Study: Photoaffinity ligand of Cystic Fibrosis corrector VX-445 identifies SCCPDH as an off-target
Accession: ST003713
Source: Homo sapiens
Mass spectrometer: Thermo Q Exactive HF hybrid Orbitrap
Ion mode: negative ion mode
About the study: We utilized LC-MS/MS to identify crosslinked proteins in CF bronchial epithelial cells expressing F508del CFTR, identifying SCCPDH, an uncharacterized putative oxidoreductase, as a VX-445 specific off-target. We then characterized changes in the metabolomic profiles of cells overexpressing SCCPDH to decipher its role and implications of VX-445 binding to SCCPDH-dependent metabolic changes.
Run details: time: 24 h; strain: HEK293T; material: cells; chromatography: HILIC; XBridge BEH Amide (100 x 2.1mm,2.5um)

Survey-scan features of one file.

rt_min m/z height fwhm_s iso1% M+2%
14.66 134.046 7.0e4 1 - -
14.66 111.008 2.2e4 20 - -
14.67 90.010 6.1e4 2 - -
14.67 116.928 8.8e4 2 - -
14.68 112.985 2.1e5 10 - -
14.68 107.025 5.5e4 2 - -
14.68 132.867 7.8e4 12 - -
14.69 191.019 2.0e5 2 - -
14.69 90.010 6.0e4 3 - -
14.70 83.025 3.2e4 48 - -
14.72 106.041 8.1e4 4 - -
14.74 191.019 2.0e5 3 - -
14.74 104.025 4.7e4 11 - -
14.74 107.025 6.3e4 3 - -
14.74 91.030 3.4e4 13 - -
14.74 94.005 2.8e4 21 - -
14.75 90.010 6.9e4 4 - -
14.75 109.040 4.7e4 23 - -
14.76 89.024 2.1e5 11 - -
14.76 116.928 9.1e4 14 - -
14.77 132.867 7.6e4 2 - -
14.79 112.985 2.2e5 7 - -
14.79 132.867 7.7e4 2 - -
14.80 107.025 5.6e4 4 - -
14.81 95.025 3.5e4 13 - -
14.82 191.019 1.9e5 2 - -
14.83 91.030 3.0e4 2 8 -
14.84 90.010 6.0e4 4 - -
14.84 91.030 2.9e4 1 - -
14.85 89.024 2.1e5 6 - -
14.86 191.019 1.9e5 1 - -
14.88 78.959 1.2e5 5 - -
14.88 191.019 1.9e5 2 - -
14.89 146.965 4.5e4 27 - -
14.91 132.867 8.5e4 2 - -
14.91 191.019 1.8e5 1 - -
14.91 104.025 5.0e4 11 - -
14.92 134.047 7.4e4 19 - -
14.92 90.010 6.4e4 2 - -
14.93 91.030 3.3e4 6 - -
14.95 106.041 8.5e4 4 - -
14.95 78.959 1.1e5 3 - -
14.96 90.010 5.8e4 2 - -
14.96 89.024 2.2e5 14 - -
14.96 112.985 2.2e5 8 - -
14.96 95.025 3.8e4 11 - -
14.96 91.030 2.7e4 1 - -
14.97 93.009 2.8e4 15 - -
14.98 94.005 2.6e4 54 - -
14.98 191.019 1.8e5 2 - -
14.98 116.928 8.5e4 4 - -
14.98 190.928 7.5e4 11 - -
14.98 90.010 6.4e4 5 - -
14.99 109.040 4.4e4 2 - -
14.99 106.041 7.1e4 2 - -
15.00 146.965 4.6e4 2 - -
15.01 191.019 1.8e5 3 - -
15.02 78.959 1.2e5 6 - -
15.03 132.867 9.1e4 7 - -
15.04 116.928 7.7e4 2 - -
15.04 95.025 3.9e4 7 - -
15.04 91.030 3.4e4 7 - -
15.06 134.047 7.6e4 12 - -
15.09 78.959 1.1e5 4 - -
15.09 106.041 7.4e4 3 - -
15.10 112.985 2.1e5 7 - -
15.10 191.019 1.7e5 3 - -
15.11 174.956 2.4e5 1 - -
15.13 106.041 7.7e4 3 - -
15.14 107.025 5.9e4 2 - -
15.14 174.956 2.3e5 2 - -
15.14 90.010 5.9e4 2 - -
15.15 78.959 1.1e5 4 - -
15.16 116.928 8.3e4 8 - -
15.16 190.928 7.2e4 3 4 -
15.16 112.985 2.3e5 5 - -
15.16 106.041 7.8e4 2 - -
15.17 132.867 9.0e4 4 - -
15.19 107.025 5.6e4 2 - -
15.19 146.965 5.0e4 7 - -
15.19 89.024 2.1e5 7 - -
15.19 90.010 5.9e4 3 - -
15.21 134.046 6.5e4 3 - -
15.22 190.928 6.9e4 5 - -
15.23 134.047 7.4e4 7 - -
15.23 174.956 2.4e5 3 - -
15.23 90.010 6.0e4 3 - -
15.23 107.025 5.9e4 3 - -
15.24 106.041 1.3e5 9 - -
15.24 78.959 1.1e5 3 - -
15.24 109.040 4.6e4 14 - -
15.24 91.030 3.6e4 21 - -
15.24 89.025 2.0e5 3 - -
15.25 116.928 8.5e4 9 - -
15.26 174.956 2.4e5 6 - -
15.28 132.867 8.9e4 6 - -
15.28 146.965 5.4e4 5 - -
15.29 78.959 1.1e5 2 - -
15.29 134.047 7.3e4 3 - -
15.30 146.965 4.8e4 6 - -
15.30 78.959 1.1e5 2 - -
15.31 90.010 6.0e4 5 - -
15.33 132.867 9.2e4 1 - -
15.33 104.025 4.9e4 10 - -
15.33 164.957 3.2e4 23 - -
15.33 207.931 2.9e4 49 - -
15.34 112.985 2.2e5 8 - -
15.35 116.928 7.7e4 1 - -
15.35 146.938 4.8e4 16 - -
15.35 89.024 2.2e5 10 - -
15.35 90.010 5.8e4 1 - -
15.37 116.928 9.0e4 1 - -
15.37 106.041 1.0e5 2 - -
15.38 132.867 8.6e4 4 - -
15.40 116.928 8.5e4 8 - -
15.40 107.025 5.9e4 11 - -
15.41 89.025 2.0e5 4 - -
15.41 191.019 1.5e5 2 - -
15.43 107.025 5.4e4 2 - -
15.44 78.959 1.1e5 7 - -
15.45 112.985 2.3e5 6 - -
15.46 190.928 7.3e4 13 - -
15.46 89.024 2.0e5 1 - -
15.47 174.956 2.2e5 3 - -
15.47 91.030 3.1e4 4 - -
15.48 89.025 2.0e5 2 - -
15.48 132.867 9.5e4 6 - -
15.49 112.985 2.1e5 3 - -
15.49 84.009 2.7e4 99 - -
15.49 106.041 9.4e4 4 - -
15.49 107.025 5.8e4 5 - -
15.51 112.985 2.1e5 2 - -
15.51 89.024 2.0e5 4 - -
15.52 174.956 2.3e5 3 - -
15.52 190.928 7.4e4 14 - -
15.54 90.010 6.2e4 4 - -
15.55 134.047 7.4e4 8 - -
15.55 104.025 4.7e4 4 6 -
15.57 90.010 1.5e5 2 5 -
15.57 109.040 8.4e4 19 6 -
15.57 83.025 5.3e4 23 - -
15.57 116.025 4.6e4 33 - -
15.57 95.025 4.5e4 45 - -
15.57 91.030 4.4e4 11 - -
15.57 93.009 4.2e4 326 - -
15.57 121.040 4.2e4 82 8 -
15.57 122.035 4.0e4 5 - -
15.57 92.025 3.9e4 18 - -
15.57 107.036 3.8e4 1 - -
15.57 89.014 3.8e4 1 - -
15.57 130.040 3.7e4 17 - -
15.57 131.036 3.4e4 1 - -
15.57 136.051 3.1e4 410 - -
15.57 107.044 2.9e4 1 - -
15.57 120.056 2.9e4 1 - -
15.57 134.035 2.9e4 2 - -
15.57 119.024 2.8e4 437 - -
15.57 148.051 2.6e4 1 - -
15.57 118.040 2.4e4 1 - -
15.61 112.985 2.3e5 6 - -
15.61 104.025 4.8e4 4 9 -
15.61 174.956 2.3e5 4 - -
15.61 78.959 1.1e5 5 - -
15.63 191.019 1.5e5 14 - -
15.63 132.867 9.3e4 8 - -
15.63 134.047 6.9e4 4 - -
15.63 107.025 5.7e4 8 - -
15.63 83.025 2.9e4 3 - -
15.63 78.959 1.1e5 3 - -
15.66 174.956 2.2e5 2 - -
15.66 134.047 7.1e4 2 - -
15.67 112.985 2.2e5 4 - -
15.68 134.047 6.5e4 1 - -
15.69 116.928 8.1e4 8 - -
15.69 83.025 2.9e4 5 - -
15.69 91.030 3.1e4 1 - -
15.71 89.024 2.1e5 6 - -
15.71 191.019 1.3e5 4 - -
15.71 78.959 1.1e5 10 - -
15.71 134.047 6.7e4 2 - -
15.71 107.025 5.7e4 2 - -
15.71 164.957 3.1e4 27 - -
15.71 90.010 5.8e4 5 - -
15.72 107.025 5.3e4 1 - -
15.74 90.010 6.3e4 4 - -
15.74 91.030 3.5e4 3 - -
15.75 132.867 9.5e4 10 - -
15.75 106.041 8.2e4 11 - -
15.76 107.025 5.7e4 2 - -
15.77 112.985 2.2e5 3 - -
15.79 191.019 1.3e5 7 - -
15.81 174.956 2.3e5 3 - -
15.81 116.928 7.6e4 4 - -
15.81 90.010 5.9e4 3 - -
15.83 134.047 7.8e4 7 - -
15.83 106.041 6.3e4 2 - -
15.84 132.867 1.0e5 14 - -
15.84 83.025 3.2e4 12 - -
15.84 78.959 1.0e5 3 - -
15.84 104.025 4.7e4 17 - -
15.86 90.010 4.9e4 1 - -
15.86 106.041 7.1e4 2 - -
15.86 107.025 6.1e4 3 - -
15.86 91.030 3.4e4 2 - -
15.87 174.956 2.2e5 3 - -
15.88 190.928 7.4e4 7 4 -
15.92 106.041 9.6e4 7 - -
15.92 116.928 7.9e4 7 - -
15.92 164.957 3.2e4 28 - -
15.94 174.956 2.3e5 3 - -
15.95 112.985 2.2e5 3 - -
15.95 191.019 1.3e5 6 - -
15.96 78.959 1.1e5 13 - -
15.96 90.010 6.1e4 2 - -
15.96 104.025 4.8e4 4 - -
15.97 190.928 6.8e4 2 4 -
15.97 121.040 3.6e4 9 9 -
15.99 90.010 5.8e4 3 - -
15.99 104.025 4.7e4 2 7 -
15.99 95.025 4.2e4 40 - -
15.99 91.030 3.4e4 9 - -
16.00 116.928 7.2e4 2 - -
16.03 190.928 7.2e4 5 - -
16.03 134.047 7.1e4 14 - -
16.03 146.965 6.1e4 45 - -
16.04 174.956 2.3e5 4 - -
16.04 116.928 7.7e4 4 - -
16.05 132.867 9.5e4 4 - -
16.05 83.025 3.1e4 11 - -
16.07 112.985 2.3e5 7 - -
16.07 174.956 2.2e5 2 - -
16.07 107.025 6.0e4 4 - -
16.07 146.965 5.9e4 4 - -
16.07 116.025 2.9e4 48 - -
16.07 90.010 5.8e4 4 6 -
16.08 106.041 9.2e4 8 - -
16.09 190.928 6.9e4 1 - -
16.09 84.009 2.6e4 63 - -
16.09 174.956 2.3e5 4 - -
16.09 134.047 7.6e4 11 - -
16.13 107.025 6.0e4 15 - -
16.13 121.040 4.1e4 2 - -
16.14 190.928 7.1e4 5 4 -
16.16 89.024 2.1e5 20 - -
16.16 174.956 2.3e5 2 - -
16.18 132.867 1.0e5 10 - -
16.21 109.040 4.6e4 22 - -
16.21 91.030 3.5e4 19 - -
16.21 116.928 7.6e4 2 - -
16.21 106.041 9.0e4 7 - -
16.23 174.956 2.3e5 4 - -
16.24 116.928 7.8e4 5 - -
16.24 104.025 4.8e4 16 - -
16.25 132.867 1.1e5 3 - -
16.25 174.956 2.2e5 3 - -
16.27 146.965 6.4e4 10 - -
16.28 190.928 7.6e4 6 - -
16.29 78.959 1.1e5 9 - -
16.29 191.019 1.1e5 7 - -
16.29 90.010 6.0e4 4 - -
16.29 134.047 7.0e4 3 - -
16.31 132.867 1.0e5 2 - -
16.32 78.959 9.9e4 2 - -
16.32 106.041 9.0e4 7 - -
16.32 106.040 9.6e4 1 - -
16.33 132.867 1.1e5 4 - -
16.33 121.040 3.7e4 16 - -
16.33 174.956 2.3e5 4 - -
16.33 146.965 5.9e4 3 - -
16.35 112.985 2.3e5 12 - -
16.35 90.010 6.5e4 2 - -
16.35 107.025 5.4e4 1 - -
16.36 146.965 6.2e4 1 - -
16.36 116.928 7.5e4 5 - -
16.38 146.965 6.2e4 3 - -
16.39 134.047 7.4e4 5 - -
16.39 90.010 5.4e4 1 - -
16.40 91.030 3.2e4 2 - -
16.42 191.019 1.1e5 3 - -
16.42 146.938 5.2e4 79 - -
16.42 174.956 2.2e5 5 - -
16.42 190.928 6.9e4 3 - -
16.42 90.010 5.8e4 5 - -
16.43 106.041 6.6e4 1 - -
16.43 134.047 6.7e4 3 - -
16.45 116.928 7.8e4 4 - -
16.47 191.019 1.1e5 10 - -
16.49 78.959 1.0e5 13 - -
16.49 107.025 5.6e4 4 - -
16.49 132.867 1.1e5 7 - -
16.49 91.030 3.4e4 8 - -
16.51 106.041 9.7e4 6 - -
16.51 90.010 6.4e4 4 - -
16.51 109.040 5.0e4 11 - -
16.51 174.956 2.2e5 3 - -
16.51 116.928 7.7e4 4 - -
16.51 134.047 7.1e4 5 - -
16.51 107.025 5.5e4 2 - -
16.52 164.957 3.3e4 12 - -
16.54 134.047 7.1e4 2 - -
16.56 174.956 2.3e5 8 - -
16.56 190.928 7.4e4 12 - -
16.56 109.040 4.6e4 18 - -
16.57 112.985 2.2e5 3 - -
16.57 132.867 1.1e5 5 - -
16.57 90.010 7.0e4 6 - -
16.57 158.978 3.0e4 109 - -
16.60 134.047 6.7e4 2 - -
16.60 107.025 6.1e4 6 - -
16.61 78.959 9.9e4 3 - -
16.62 104.025 5.0e4 4 - -
16.62 95.025 3.8e4 7 - -
16.62 112.985 2.3e5 3 - -
16.62 191.019 9.3e4 1 - -
16.62 134.047 7.5e4 7 - -
16.63 121.040 3.7e4 19 - -
16.65 191.019 9.9e4 5 - -
16.65 132.867 9.9e4 1 - -
16.66 112.985 2.3e5 2 - -
16.66 116.928 7.6e4 6 - -
16.66 90.010 5.9e4 3 - -
16.66 91.030 3.3e4 8 - -
16.66 164.957 3.3e4 70 - -
16.67 89.024 2.1e5 19 - -
16.67 146.965 6.7e4 14 - -
16.69 116.928 7.0e4 2 - -
16.70 107.025 5.9e4 5 - -
16.71 106.041 9.3e4 11 - -
16.71 146.938 4.7e4 1 - -
16.71 174.956 2.2e5 3 - -
16.71 190.928 7.0e4 4 - -
16.72 90.010 6.1e4 3 6 -
16.72 91.030 3.1e4 5 - -
16.74 116.928 7.6e4 5 - -
16.74 106.041 7.9e4 1 - -
16.74 146.938 4.9e4 2 - -
16.75 134.047 6.7e4 2 - -
16.76 191.019 9.8e4 4 - -
16.76 104.025 4.7e4 6 - -
16.77 112.985 2.2e5 5 - -
16.78 132.867 1.0e5 4 - -
16.78 107.025 6.0e4 5 - -
16.78 146.966 5.9e4 2 - -
16.79 190.928 7.2e4 2 - -
16.79 90.010 6.3e4 3 5 -
16.79 95.025 3.7e4 11 - -
16.79 78.959 1.0e5 5 - -
16.79 91.030 3.6e4 19 - -
16.80 174.956 2.3e5 9 - -
16.80 146.965 6.6e4 6 - -
16.80 191.019 9.5e4 10 - -
16.81 116.928 7.6e4 7 - -
16.81 146.938 4.9e4 7 - -
16.83 107.025 5.8e4 6 - -
16.84 190.928 7.1e4 3 - -
16.84 90.010 5.6e4 2 - -
16.84 132.867 1.0e5 2 - -
16.84 106.041 8.5e4 3 - -
16.84 83.025 3.2e4 8 - -
16.88 90.010 5.6e4 3 - -
16.89 112.985 2.3e5 8 - -
16.89 132.867 1.0e5 4 - -
16.89 146.965 6.4e4 5 - -
16.89 121.040 3.9e4 8 - -
16.90 107.025 5.8e4 3 - -
16.91 116.928 7.5e4 2 - -
16.92 90.010 6.2e4 4 - -
16.92 107.025 6.1e4 3 - -
16.93 112.985 2.3e5 2 - -
16.93 106.041 1.0e5 7 - -
16.93 146.938 5.0e4 20 - -
16.93 83.025 2.7e4 5 - -
16.95 174.956 2.3e5 7 - -
16.96 112.985 2.3e5 3 - -
16.96 191.019 8.9e4 6 - -
16.99 89.024 2.1e5 18 - -
16.99 78.959 9.6e4 2 - -
17.00 90.010 5.6e4 3 6 -
17.02 78.959 9.3e4 2 - -
17.02 146.965 6.5e4 8 - -
17.02 112.985 2.3e5 7 - -
17.02 132.867 1.1e5 1 - -
17.03 106.041 7.4e4 2 - -
17.04 132.867 9.6e4 2 - -
17.06 90.010 6.2e4 5 - -
17.06 174.956 2.2e5 3 - -
17.06 116.928 7.4e4 2 - -
17.07 106.041 8.6e4 4 - -
17.07 83.025 3.5e4 20 - -
17.09 116.928 8.0e4 9 - -
17.09 174.956 2.3e5 1 - -
17.09 146.965 7.0e4 3 - -
17.11 106.041 8.6e4 6 - -
17.11 104.025 4.9e4 16 8 -
17.11 91.030 3.3e4 2 - -
17.12 174.956 2.1e5 1 - -
17.12 90.010 5.8e4 3 - -
17.13 78.959 9.5e4 12 - -
17.14 174.956 2.2e5 1 - -
17.14 91.030 3.6e4 3 - -
